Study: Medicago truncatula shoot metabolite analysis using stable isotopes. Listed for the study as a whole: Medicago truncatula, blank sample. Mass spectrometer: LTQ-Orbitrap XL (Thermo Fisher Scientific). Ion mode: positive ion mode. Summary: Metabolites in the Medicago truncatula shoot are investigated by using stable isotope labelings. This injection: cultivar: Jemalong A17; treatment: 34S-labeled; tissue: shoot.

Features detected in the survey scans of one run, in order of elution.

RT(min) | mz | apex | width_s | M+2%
5.41 | 536.708 | 1.2e5 | 6 | -
5.41 | 702.633 | 1.1e5 | 7 | -
5.41 | 854.582 | 1.1e5 | 6 | -
5.41 | 216.836 | 1.1e5 | 4 | -
5.41 | 452.747 | 1.1e5 | 6 | -
5.41 | 466.723 | 1.0e5 | 6 | -
5.41 | 906.596 | 1.0e5 | 6 | -
5.41 | 448.753 | 9.9e4 | 6 | -
5.43 | 201.089 | 4.7e5 | 27 | -
5.43 | 122.922 | 1.4e5 | 13 | -
5.46 | 578.771 | 7.3e5 | 16 | -
5.46 | 646.759 | 4.6e5 | 17 | -
5.46 | 730.720 | 3.6e5 | 15 | 44
5.46 | 966.631 | 1.9e5 | 15 | -
5.46 | 1066.566 | 1.7e5 | 15 | -
5.46 | 648.757 | 1.4e5 | 15 | -
5.46 | 968.629 | 1.1e5 | 15 | -
5.46 | 362.831 | 1.0e5 | 13 | -
5.48 | 746.694 | 6.3e5 | 15 | 50
5.48 | 814.682 | 4.1e5 | 15 | 55
5.48 | 898.644 | 3.7e5 | 13 | 49
5.48 | 344.859 | 3.3e5 | 16 | -
5.48 | 580.769 | 2.7e5 | 16 | -
5.48 | 1050.593 | 1.4e5 | 15 | -
5.48 | 796.662 | 1.4e5 | 7 | -
5.48 | 788.675 | 1.0e5 | 12 | -
5.51 | 830.656 | 6.2e5 | 13 | 59
5.51 | 914.617 | 4.9e5 | 10 | 63
5.51 | 982.605 | 2.6e5 | 15 | 72
5.51 | 1084.539 | 1.9e5 | 9 | -
5.51 | 797.661 | 1.7e5 | 7 | -
5.51 | 108.949 | 1.7e5 | 19 | -
5.51 | 804.649 | 1.4e5 | 7 | -
5.51 | 923.604 | 1.4e5 | 7 | -
5.51 | 889.610 | 1.3e5 | 7 | -
5.51 | 720.687 | 1.3e5 | 10 | -
5.51 | 838.643 | 1.2e5 | 12 | -
5.51 | 754.681 | 1.1e5 | 9 | -
5.51 | 834.651 | 1.1e5 | 7 | -
5.51 | 514.780 | 1.1e5 | 10 | -
